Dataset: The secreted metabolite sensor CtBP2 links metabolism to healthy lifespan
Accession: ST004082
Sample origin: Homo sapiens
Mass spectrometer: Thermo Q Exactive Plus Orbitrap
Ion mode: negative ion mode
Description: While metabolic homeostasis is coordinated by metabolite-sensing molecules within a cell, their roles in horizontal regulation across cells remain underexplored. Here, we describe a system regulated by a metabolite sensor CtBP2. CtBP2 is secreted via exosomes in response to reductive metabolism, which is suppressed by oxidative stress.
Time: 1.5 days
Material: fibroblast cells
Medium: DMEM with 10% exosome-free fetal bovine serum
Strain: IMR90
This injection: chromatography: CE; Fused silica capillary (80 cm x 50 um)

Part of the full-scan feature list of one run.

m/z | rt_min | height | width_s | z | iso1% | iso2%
78.959 | 6.28 | 5.3e5 | 2 | - | - | -
96.970 | 6.29 | 7.6e5 | 4 | - | - | -
96.970 | 6.35 | 7.4e5 | 4 | - | - | -
78.959 | 6.36 | 4.8e5 | 2 | - | - | -
96.970 | 6.38 | 7.6e5 | 5 | - | - | -
78.959 | 6.38 | 5.3e5 | 3 | - | - | -
96.970 | 6.43 | 7.1e5 | 4 | - | - | -
78.959 | 6.51 | 5.3e5 | 9 | - | - | -
96.970 | 6.52 | 7.8e5 | 5 | - | - | -
78.959 | 6.55 | 5.1e5 | 3 | - | - | -
96.970 | 6.58 | 6.6e5 | 3 | - | - | -
78.959 | 6.58 | 5.9e5 | 2 | - | - | -
242.080 | 6.60 | 1.5e6 | 4 | 1 | 7 | 1
280.035 | 6.60 | 3.6e5 | 5 | 1 | 6 | -
78.959 | 6.62 | 6.5e5 | 4 | 1 | 0 | -
218.103 | 6.64 | 1.1e6 | 3 | 1 | 10 | 1
96.969 | 6.64 | 6.9e5 | 6 | - | - | -
78.959 | 6.64 | 6.5e5 | 4 | 1 | 0 | -
306.076 | 6.70 | 1.2e7 | 4 | 1 | 11 | 4
613.160 | 6.70 | 1.4e6 | 3 | 1 | 22 | 8
404.053 | 6.70 | 6.9e5 | 5 | 1 | 11 | 5
96.970 | 6.73 | 6.5e5 | 2 | 1 | 0 | -
78.959 | 6.76 | 5.1e5 | 2 | - | - | -
96.970 | 6.78 | 7.9e5 | 3 | - | - | -
78.959 | 6.78 | 5.1e5 | 2 | - | - | -
96.970 | 6.80 | 6.7e5 | 3 | - | - | -
78.959 | 6.81 | 4.7e5 | 2 | 1 | 0 | -
96.970 | 6.82 | 8.3e5 | 7 | - | - | -
78.959 | 6.88 | 5.5e5 | 2 | - | - | -
241.012 | 6.88 | 4.6e5 | 4 | 1 | 7 | 2
78.959 | 6.90 | 5.5e5 | 5 | - | - | -
78.959 | 6.93 | 5.3e5 | 6 | - | - | -
96.970 | 6.96 | 8.1e5 | 5 | - | - | -
78.959 | 6.96 | 4.8e5 | 2 | - | - | -
96.970 | 6.99 | 7.7e5 | 3 | - | - | -
78.959 | 7.01 | 5.1e5 | 2 | - | - | -
96.970 | 7.02 | 7.1e5 | 3 | - | - | -
664.117 | 7.03 | 3.7e5 | 4 | 1 | 23 | 5
78.959 | 7.06 | 5.0e5 | 3 | - | - | -
96.970 | 7.08 | 7.0e5 | 2 | - | - | -
78.959 | 7.09 | 5.1e5 | 7 | - | - | -
96.970 | 7.09 | 7.5e5 | 5 | - | - | -
305.068 | 7.14 | 2.5e6 | 5 | 2 | 20 | -
611.145 | 7.14 | 2.0e6 | 4 | 1 | 22 | 3
709.121 | 7.14 | 5.0e5 | 5 | 1 | 22 | 2
96.970 | 7.19 | 7.7e5 | 3 | - | - | -
78.959 | 7.20 | 4.6e5 | 2 | - | - | -
96.970 | 7.21 | 7.6e5 | 9 | - | - | -
606.074 | 7.26 | 4.5e6 | 5 | 1 | 17 | 4
302.533 | 7.27 | 2.7e6 | 5 | 2 | 19 | -
704.051 | 7.27 | 5.2e5 | 5 | 1 | 19 | -
231.069 | 7.28 | 6.0e5 | 3 | 1 | 11 | 4
78.959 | 7.29 | 5.2e5 | 7 | - | - | -
96.970 | 7.30 | 7.3e5 | 2 | - | - | -
96.970 | 7.31 | 7.2e5 | 2 | - | - | -
96.970 | 7.33 | 8.6e5 | 4 | - | - | -
78.959 | 7.34 | 5.5e5 | 3 | - | - | -
96.970 | 7.39 | 7.6e5 | 8 | 1 | 0 | -
78.959 | 7.39 | 5.1e5 | 5 | - | - | -
565.048 | 7.42 | 1.5e6 | 6 | 1 | 16 | 4
282.020 | 7.42 | 3.8e5 | 6 | 1 | 4 | -
78.959 | 7.47 | 4.4e5 | 10 | - | - | -
146.046 | 7.50 | 8.8e6 | 4 | - | - | -
96.970 | 7.53 | 4.6e5 | 7 | - | - | -
147.049 | 7.54 | 6.4e5 | 2 | - | - | -
244.023 | 7.57 | 7.9e5 | 10 | 1 | 6 | -
146.046 | 7.58 | 1.7e7 | 3 | 1 | 0 | 1
293.099 | 7.58 | 1.0e6 | 5 | 1 | 10 | 2
147.049 | 7.58 | 9.1e5 | 6 | 1 | 14 | 1
102.056 | 7.58 | 4.8e5 | 4 | 1 | 4 | -
128.035 | 7.58 | 4.0e5 | 2 | 1 | 5 | -
192.033 | 7.60 | 2.6e6 | 2 | 1 | 7 | 4
78.959 | 7.61 | 5.3e5 | 3 | - | - | -
96.970 | 7.64 | 8.0e5 | 2 | - | - | -
78.959 | 7.66 | 5.2e5 | 2 | - | - | -
96.970 | 7.67 | 7.7e5 | 3 | - | - | -
78.959 | 7.68 | 5.3e5 | 2 | - | - | -
96.970 | 7.69 | 7.7e5 | 2 | - | - | -
78.959 | 7.70 | 5.1e5 | 2 | - | - | -
96.970 | 7.74 | 8.0e5 | 3 | - | - | -
78.959 | 7.74 | 5.3e5 | 5 | 1 | 0 | -
96.970 | 7.78 | 8.2e5 | 2 | 1 | 0 | -
78.959 | 7.79 | 5.5e5 | 2 | - | - | -
96.970 | 7.79 | 8.4e5 | 2 | 1 | 0 | 1
78.959 | 7.80 | 5.2e5 | 2 | - | - | -
96.970 | 7.81 | 8.4e5 | 3 | - | - | -
78.959 | 7.82 | 5.2e5 | 4 | - | - | -
132.030 | 7.86 | 2.0e6 | 2 | - | - | -
78.959 | 7.87 | 4.4e5 | 2 | - | - | -
132.030 | 7.89 | 2.6e6 | 3 | 1 | 0 | 1
96.970 | 7.91 | 6.2e5 | 2 | - | - | -
96.970 | 7.93 | 8.1e5 | 2 | - | - | -
78.959 | 7.93 | 5.3e5 | 2 | - | - | -
96.970 | 7.95 | 8.0e5 | 3 | - | - | -
78.959 | 7.96 | 5.1e5 | 6 | - | - | -
96.970 | 7.98 | 7.7e5 | 3 | - | - | -
96.970 | 8.00 | 8.6e5 | 3 | - | - | -
78.959 | 8.00 | 5.4e5 | 3 | - | - | -
78.959 | 8.04 | 5.3e5 | 3 | - | - | -
128.035 | 8.09 | 2.2e6 | 2 | 1 | 0 | -
226.012 | 8.09 | 3.8e5 | 4 | 1 | 5 | 2
78.959 | 8.10 | 5.3e5 | 3 | - | - | -
128.035 | 8.11 | 2.0e6 | 2 | 1 | 0 | 1
78.959 | 8.14 | 5.2e5 | 6 | - | - | -
96.970 | 8.15 | 8.1e5 | 2 | - | - | -
78.959 | 8.15 | 5.1e5 | 2 | - | - | -
96.970 | 8.17 | 7.8e5 | 2 | - | - | -
96.970 | 8.18 | 8.3e5 | 4 | - | - | -
96.970 | 8.23 | 8.0e5 | 4 | - | - | -
78.959 | 8.23 | 5.2e5 | 2 | - | - | -
78.959 | 8.25 | 5.1e5 | 2 | - | - | -
78.959 | 8.27 | 5.3e5 | 3 | - | - | -
323.029 | 8.29 | 5.9e5 | 4 | 1 | 10 | 2
96.970 | 8.33 | 8.1e5 | 7 | - | - | -
78.959 | 8.34 | 5.4e5 | 8 | - | - | -
96.970 | 8.36 | 7.9e5 | 3 | - | - | -
96.970 | 8.37 | 8.1e5 | 2 | - | - | -
96.970 | 8.43 | 9.0e5 | 5 | - | - | -
78.959 | 8.43 | 5.7e5 | 2 | - | - | -
78.959 | 8.44 | 5.3e5 | 4 | - | - | -
96.970 | 8.51 | 9.4e5 | 6 | - | - | -
78.959 | 8.51 | 5.6e5 | 9 | - | - | -
96.970 | 8.62 | 8.3e5 | 2 | - | - | -
78.959 | 8.62 | 5.4e5 | 3 | - | - | -
78.959 | 8.64 | 4.9e5 | 3 | - | - | -
78.959 | 8.66 | 5.4e5 | 3 | - | - | -
78.959 | 8.70 | 5.3e5 | 2 | - | - | -
96.970 | 8.73 | 8.3e5 | 8 | - | - | -
78.959 | 8.74 | 5.3e5 | 2 | - | - | -
96.970 | 8.86 | 8.0e5 | 3 | - | - | -
78.959 | 8.86 | 5.3e5 | 3 | - | - | -
96.970 | 8.89 | 7.8e5 | 3 | - | - | -
78.959 | 8.90 | 5.5e5 | 6 | - | - | -
78.959 | 8.92 | 5.5e5 | 2 | - | - | -
78.959 | 8.97 | 5.1e5 | 3 | - | - | -
96.970 | 9.00 | 8.4e5 | 4 | - | - | -
89.024 | 9.07 | 1.9e6 | 2 | - | - | -
89.024 | 9.07 | 2.4e6 | 2 | - | - | -
89.024 | 9.10 | 4.1e6 | 2 | 1 | 4 | -
89.024 | 9.12 | 6.5e6 | 2 | 1 | 0 | 1
96.970 | 9.12 | 9.0e5 | 10 | - | - | -
89.024 | 9.13 | 6.6e6 | 3 | 1 | 0 | 1
426.022 | 9.14 | 2.4e6 | 4 | 1 | 11 | 2
89.024 | 9.15 | 7.6e6 | 4 | 1 | 0 | -
78.959 | 9.15 | 6.2e5 | 11 | - | - | -
523.999 | 9.15 | 4.5e5 | 4 | 1 | 10 | 2
96.969 | 9.18 | 8.3e5 | 2 | - | - | -
96.970 | 9.20 | 7.5e5 | 3 | - | - | -
96.970 | 9.22 | 8.5e5 | 3 | - | - | -
579.027 | 9.26 | 8.6e5 | 5 | 1 | 17 | 5
78.959 | 9.27 | 5.1e5 | 3 | - | - | -
78.959 | 9.30 | 5.3e5 | 3 | - | - | -
96.970 | 9.31 | 8.5e5 | 6 | - | - | -
78.959 | 9.32 | 5.5e5 | 2 | - | - | -
78.959 | 9.35 | 5.5e5 | 2 | - | - | -
78.959 | 9.38 | 5.7e5 | 4 | - | - | -
96.970 | 9.40 | 8.3e5 | 8 | - | - | -
78.959 | 9.44 | 6.7e5 | 5 | - | - | -
96.970 | 9.45 | 8.7e5 | 7 | 1 | 0 | -
78.959 | 9.50 | 8.1e5 | 4 | - | - | -
96.970 | 9.52 | 6.3e5 | 3 | - | - | -
521.983 | 9.54 | 1.6e6 | 6 | 1 | 10 | 3
442.017 | 9.54 | 7.3e5 | 6 | 1 | 11 | 2
619.960 | 9.54 | 3.9e5 | 7 | 1 | 11 | -
78.959 | 9.56 | 8.2e5 | 4 | - | - | -
96.970 | 9.58 | 7.0e5 | 3 | 1 | 0 | -
78.959 | 9.58 | 7.0e5 | 2 | - | - | -
96.970 | 9.61 | 8.1e5 | 3 | - | - | -
96.970 | 9.65 | 8.1e5 | 4 | - | - | -
78.959 | 9.67 | 7.7e5 | 8 | - | - | -
78.959 | 9.70 | 7.5e5 | 3 | - | - | -
96.970 | 9.70 | 6.6e5 | 2 | - | - | -
78.959 | 9.76 | 1.6e6 | 4 | - | - | -
78.959 | 9.79 | 2.1e6 | 4 | - | - | -
505.988 | 9.80 | 9.6e6 | 6 | 1 | 10 | 3
426.022 | 9.80 | 4.2e6 | 6 | 1 | 11 | 2
252.490 | 9.80 | 2.7e6 | 6 | 1 | 2 | -
1012.985 | 9.80 | 4.7e5 | 4 | 1 | 26 | 6
603.965 | 9.81 | 1.2e6 | 9 | 1 | 10 | 4
78.959 | 9.83 | 1.1e6 | 4 | - | - | -
96.970 | 9.83 | 7.7e5 | 3 | - | - | -
96.970 | 9.85 | 7.9e5 | 2 | - | - | -
96.970 | 9.86 | 7.8e5 | 3 | - | - | -
78.959 | 9.87 | 5.7e5 | 4 | - | - | -
96.970 | 9.90 | 8.9e5 | 3 | - | - | -
96.970 | 9.91 | 8.2e5 | 3 | - | - | -
78.959 | 9.92 | 5.9e5 | 3 | - | - | -
96.970 | 9.93 | 8.9e5 | 6 | - | - | -
78.959 | 9.95 | 5.4e5 | 2 | - | - | -
78.959 | 9.97 | 5.7e5 | 3 | - | - | -
78.959 | 9.99 | 4.9e5 | 2 | - | - | -
78.959 | 10.04 | 5.6e5 | 3 | - | - | -
96.970 | 10.05 | 9.0e5 | 5 | - | - | -
78.959 | 10.07 | 5.8e5 | 3 | - | - | -
78.959 | 10.09 | 5.5e5 | 2 | - | - | -
96.970 | 10.12 | 7.6e5 | 2 | 1 | 0 | -
96.970 | 10.15 | 8.0e5 | 11 | - | - | -
78.959 | 10.15 | 6.5e5 | 4 | - | - | -
78.959 | 10.20 | 1.2e6 | 5 | 1 | 0 | 1
210.028 | 10.22 | 2.1e6 | 5 | 1 | 0 | 1
78.959 | 10.22 | 1.4e6 | 4 | 1 | 0 | -
421.064 | 10.22 | 9.8e5 | 4 | 1 | 9 | 2
481.977 | 10.22 | 9.1e5 | 7 | 1 | 10 | 3
402.011 | 10.22 | 4.8e5 | 7 | 1 | 10 | 2
519.041 | 10.22 | 4.1e5 | 5 | 1 | 8 | 3
78.959 | 10.24 | 1.3e6 | 2 | - | - | -
96.969 | 10.29 | 8.0e5 | 2 | - | - | -
96.970 | 10.31 | 7.8e5 | 2 | - | - | -
402.995 | 10.34 | 1.3e6 | 6 | 1 | 10 | 2
240.977 | 10.34 | 7.5e5 | 6 | 1 | 3 | -
482.961 | 10.35 | 3.2e6 | 6 | 1 | 10 | 3
580.938 | 10.36 | 6.7e5 | 6 | 1 | 11 | 4
96.969 | 10.41 | 8.6e5 | 3 | - | - | -
96.970 | 10.44 | 8.5e5 | 2 | - | - | -
78.959 | 10.45 | 5.5e5 | 3 | - | - | -
96.970 | 10.47 | 8.7e5 | 3 | - | - | -
78.959 | 10.47 | 5.9e5 | 3 | - | - | -
96.970 | 10.48 | 8.1e5 | 3 | - | - | -
96.970 | 10.51 | 9.5e5 | 5 | - | - | -
78.959 | 10.51 | 6.4e5 | 5 | - | - | -
96.970 | 10.58 | 9.8e5 | 4 | - | - | -
78.959 | 10.60 | 5.9e5 | 2 | - | - | -
96.970 | 10.62 | 9.4e5 | 7 | - | - | -
78.959 | 10.65 | 6.2e5 | 6 | - | - | -
78.959 | 10.72 | 5.5e5 | 2 | - | - | -
96.970 | 10.73 | 9.2e5 | 4 | - | - | -
78.959 | 10.74 | 5.9e5 | 3 | - | - | -
78.959 | 10.76 | 5.3e5 | 3 | - | - | -
96.970 | 10.77 | 7.9e5 | 3 | - | - | -
78.959 | 10.80 | 5.4e5 | 2 | - | - | -
96.970 | 10.84 | 9.4e5 | 2 | - | - | -
78.959 | 10.84 | 5.9e5 | 2 | - | - | -
96.970 | 10.85 | 8.0e5 | 2 | - | - | -
96.970 | 10.86 | 9.1e5 | 4 | - | - | -
78.959 | 10.86 | 5.9e5 | 4 | - | - | -
96.970 | 10.90 | 8.7e5 | 3 | - | - | -
78.959 | 10.90 | 5.9e5 | 2 | - | - | -
96.970 | 10.94 | 9.5e5 | 4 | - | - | -
78.959 | 10.94 | 6.1e5 | 6 | - | - | -
96.970 | 10.98 | 9.3e5 | 6 | - | - | -
78.959 | 11.02 | 5.6e5 | 2 | - | - | -
96.970 | 11.09 | 9.4e5 | 5 | - | - | -
78.959 | 11.09 | 5.9e5 | 6 | - | - | -
96.970 | 11.12 | 8.3e5 | 2 | - | - | -
96.970 | 11.13 | 9.2e5 | 2 | - | - | -
78.959 | 11.13 | 6.2e5 | 3 | - | - | -
78.959 | 11.17 | 6.1e5 | 6 | - | - | -
96.970 | 11.18 | 9.3e5 | 4 | 1 | 0 | 1
96.970 | 11.22 | 9.0e5 | 6 | - | - | -
181.072 | 11.24 | 1.6e6 | 3 | 1 | 6 | 1
279.048 | 11.24 | 4.5e5 | 3 | 1 | 7 | 2
241.093 | 11.24 | 4.5e5 | 3 | 1 | 8 | 1
96.970 | 11.25 | 8.2e5 | 4 | - | - | -
78.959 | 11.27 | 5.5e5 | 3 | - | - | -
78.959 | 11.29 | 5.5e5 | 2 | - | - | -
78.959 | 11.31 | 5.3e5 | 2 | - | - | -
96.970 | 11.34 | 9.0e5 | 6 | - | - | -
78.959 | 11.39 | 5.8e5 | 6 | - | - | -
78.959 | 11.43 | 5.5e5 | 3 | - | - | -
96.970 | 11.44 | 9.1e5 | 3 | - | - | -
78.959 | 11.44 | 5.6e5 | 4 | - | - | -
96.969 | 11.48 | 8.5e5 | 3 | - | - | -
96.970 | 11.51 | 9.4e5 | 2 | - | - | -
78.959 | 11.51 | 5.7e5 | 4 | - | - | -
96.970 | 11.56 | 8.8e5 | 6 | - | - | -
78.959 | 11.56 | 5.6e5 | 6 | - | - | -
96.970 | 11.60 | 9.4e5 | 3 | - | - | -
78.959 | 11.60 | 5.8e5 | 4 | - | - | -
96.970 | 11.68 | 9.1e5 | 5 | - | - | -
181.072 | 11.70 | 5.5e5 | 2 | 1 | 6 | -
96.970 | 11.73 | 9.2e5 | 3 | - | - | -
78.959 | 11.74 | 5.9e5 | 8 | - | - | -
96.970 | 11.79 | 9.2e5 | 5 | - | - | -
78.959 | 11.79 | 5.6e5 | 3 | - | - | -
78.959 | 11.83 | 5.9e5 | 7 | - | - | -
338.989 | 11.85 | 9.3e5 | 7 | 1 | 7 | 3
96.970 | 11.86 | 8.7e5 | 8 | - | - | -
96.970 | 11.94 | 8.2e5 | 2 | - | - | -
78.959 | 11.94 | 5.4e5 | 3 | - | - | -
96.970 | 11.95 | 8.8e5 | 3 | - | - | -
78.959 | 11.95 | 6.0e5 | 3 | - | - | -
150.978 | 11.97 | 4.0e5 | 3 | 2 | 11 | -
302.964 | 11.98 | 4.5e5 | 7 | 1 | 11 | 9
78.959 | 11.99 | 5.3e5 | 4 | - | - | -
96.970 | 12.00 | 8.5e5 | 2 | - | - | -
96.970 | 12.00 | 8.5e5 | 2 | - | - | -
78.959 | 12.01 | 5.8e5 | 2 | 1 | 0 | -
78.959 | 12.02 | 5.4e5 | 4 | 1 | 0 | -
96.970 | 12.03 | 8.3e5 | 2 | - | - | -
96.970 | 12.05 | 8.7e5 | 2 | - | - | -
96.970 | 12.07 | 9.7e5 | 3 | - | - | -
78.959 | 12.08 | 6.2e5 | 5 | - | - | -
78.959 | 12.12 | 6.0e5 | 4 | - | - | -
96.970 | 12.13 | 9.5e5 | 6 | - | - | -
96.970 | 12.14 | 9.2e5 | 5 | - | - | -
78.959 | 12.16 | 6.1e5 | 5 | - | - | -
78.959 | 12.21 | 6.0e5 | 2 | - | - | -
96.970 | 12.23 | 8.8e5 | 3 | - | - | -
78.959 | 12.26 | 5.7e5 | 3 | - | - | -
78.959 | 12.31 | 5.7e5 | 4 | - | - | -
78.959 | 12.32 | 5.7e5 | 2 | - | - | -
96.970 | 12.33 | 9.4e5 | 10 | - | - | -
78.959 | 12.36 | 5.8e5 | 3 | - | - | -
78.959 | 12.38 | 6.0e5 | 2 | - | - | -
78.959 | 12.39 | 6.2e5 | 3 | - | - | -
96.970 | 12.40 | 9.5e5 | 5 | - | - | -
96.970 | 12.45 | 9.9e5 | 9 | - | - | -
78.959 | 12.46 | 6.3e5 | 7 | - | - | -
78.959 | 12.51 | 6.1e5 | 2 | - | - | -
96.970 | 12.51 | 9.8e5 | 2 | - | - | -
96.970 | 12.53 | 9.4e5 | 2 | - | - | -
78.959 | 12.56 | 6.6e5 | 6 | - | - | -
96.970 | 12.58 | 9.2e5 | 3 | - | - | -
78.959 | 12.61 | 5.8e5 | 2 | - | - | -
78.959 | 12.64 | 6.3e5 | 5 | - | - | -
96.970 | 12.64 | 9.7e5 | 6 | - | - | -
96.970 | 12.70 | 8.7e5 | 2 | - | - | -
78.959 | 12.70 | 5.4e5 | 3 | - | - | -
96.969 | 12.73 | 9.4e5 | 3 | - | - | -
78.959 | 12.75 | 5.4e5 | 3 | - | - | -
96.970 | 12.78 | 8.9e5 | 5 | - | - | -
78.959 | 12.79 | 5.8e5 | 4 | - | - | -
96.970 | 12.81 | 9.9e5 | 3 | - | - | -
78.959 | 12.82 | 6.1e5 | 3 | - | - | -
96.970 | 12.83 | 9.8e5 | 7 | - | - | -
78.959 | 12.91 | 5.8e5 | 4 | - | - | -
96.970 | 12.96 | 8.2e5 | 3 | - | - | -
96.970 | 12.97 | 9.5e5 | 5 | - | - | -
78.959 | 12.97 | 5.5e5 | 2 | - | - | -
78.959 | 12.98 | 5.6e5 | 3 | - | - | -
96.970 | 13.02 | 8.6e5 | 2 | - | - | -
96.970 | 13.06 | 8.6e5 | 2 | - | - | -
96.970 | 13.08 | 9.3e5 | 3 | - | - | -
78.959 | 13.08 | 5.8e5 | 8 | - | - | -
96.970 | 13.11 | 9.2e5 | 6 | - | - | -
96.970 | 13.18 | 8.8e5 | 2 | - | - | -
96.970 | 13.22 | 8.9e5 | 3 | - | - | -
78.959 | 13.22 | 6.1e5 | 3 | - | - | -
78.959 | 13.27 | 7.5e5 | 3 | - | - | -
96.970 | 13.28 | 1.3e6 | 2 | - | - | -
78.959 | 13.28 | 8.6e5 | 2 | 1 | 0 | -
96.970 | 13.29 | 1.5e6 | 2 | - | - | -
96.970 | 13.31 | 1.5e6 | 2 | 1 | 0 | -
78.959 | 13.31 | 1.0e6 | 3 | 1 | 0 | 1
194.946 | 13.31 | 5.6e5 | 13 | 1 | 0 | 2
96.970 | 13.34 | 1.5e6 | 4 | 1 | 0 | -
78.959 | 13.34 | 9.4e5 | 2 | - | - | -
78.959 | 13.35 | 9.7e5 | 4 | - | - | -
96.970 | 13.39 | 1.4e6 | 6 | - | - | -
78.959 | 13.39 | 7.4e5 | 3 | - | - | -
78.959 | 13.42 | 6.2e5 | 2 | - | - | -
78.959 | 13.47 | 6.1e5 | 2 | - | - | -
96.970 | 13.48 | 1.1e6 | 6 | - | - | -
96.970 | 13.50 | 8.8e5 | 3 | - | - | -
96.969 | 13.52 | 9.2e5 | 3 | - | - | -
78.959 | 13.53 | 6.0e5 | 5 | - | - | -
96.969 | 13.58 | 9.5e5 | 4 | - | - | -
78.959 | 13.65 | 6.2e5 | 2 | - | - | -
96.969 | 13.67 | 1.0e6 | 8 | - | - | -
78.959 | 13.67 | 6.3e5 | 3 | - | - | -
78.959 | 13.72 | 6.0e5 | 3 | - | - | -
96.969 | 13.78 | 9.6e5 | 6 | - | - | -
78.959 | 13.81 | 6.2e5 | 7 | - | - | -
96.970 | 13.84 | 9.1e5 | 3 | - | - | -
78.959 | 13.86 | 6.1e5 | 2 | 1 | 0 | -
96.970 | 13.88 | 9.2e5 | 3 | - | - | -
96.970 | 13.90 | 9.1e5 | 3 | - | - | -
78.959 | 13.90 | 6.2e5 | 4 | - | - | -
96.970 | 13.93 | 9.6e5 | 3 | - | - | -
78.959 | 13.95 | 6.2e5 | 3 | - | - | -
78.959 | 13.97 | 5.9e5 | 4 | - | - | -
96.969 | 14.02 | 1.0e6 | 11 | - | - | -
78.959 | 14.03 | 6.3e5 | 3 | - | - | -
96.970 | 14.04 | 9.4e5 | 2 | - | - | -
78.959 | 14.09 | 6.0e5 | 3 | - | - | -
96.970 | 14.13 | 9.8e5 | 4 | - | - | -
78.959 | 14.13 | 6.1e5 | 5 | 1 | 0 | 1
96.969 | 14.18 | 9.6e5 | 6 | - | - | -
78.959 | 14.18 | 6.0e5 | 2 | - | - | -
78.959 | 14.22 | 5.8e5 | 4 | - | - | -
78.959 | 14.24 | 5.9e5 | 2 | - | - | -
96.969 | 14.24 | 9.5e5 | 2 | - | - | -
96.970 | 14.27 | 1.0e6 | 5 | - | - | -
78.959 | 14.31 | 5.9e5 | 3 | - | - | -
78.959 | 14.35 | 6.3e5 | 8 | - | - | -
96.969 | 14.37 | 9.4e5 | 6 | - | - | -
78.959 | 14.37 | 5.9e5 | 2 | - | - | -
78.959 | 14.38 | 6.1e5 | 3 | - | - | -
78.959 | 14.42 | 5.7e5 | 3 | - | - | -
96.969 | 14.45 | 9.1e5 | 5 | - | - | -
78.959 | 14.46 | 5.9e5 | 4 | - | - | -
96.969 | 14.47 | 9.5e5 | 4 | - | - | -
78.959 | 14.49 | 6.1e5 | 2 | - | - | -
78.959 | 14.50 | 5.9e5 | 4 | - | - | -
78.959 | 14.56 | 5.5e5 | 3 | - | - | -
96.970 | 14.57 | 9.7e5 | 6 | - | - | -
78.959 | 14.57 | 6.2e5 | 4 | - | - | -
78.959 | 14.62 | 6.1e5 | 3 | - | - | -
78.959 | 14.68 | 6.3e5 | 5 | - | - | -
96.969 | 14.75 | 9.8e5 | 4 | - | - | -
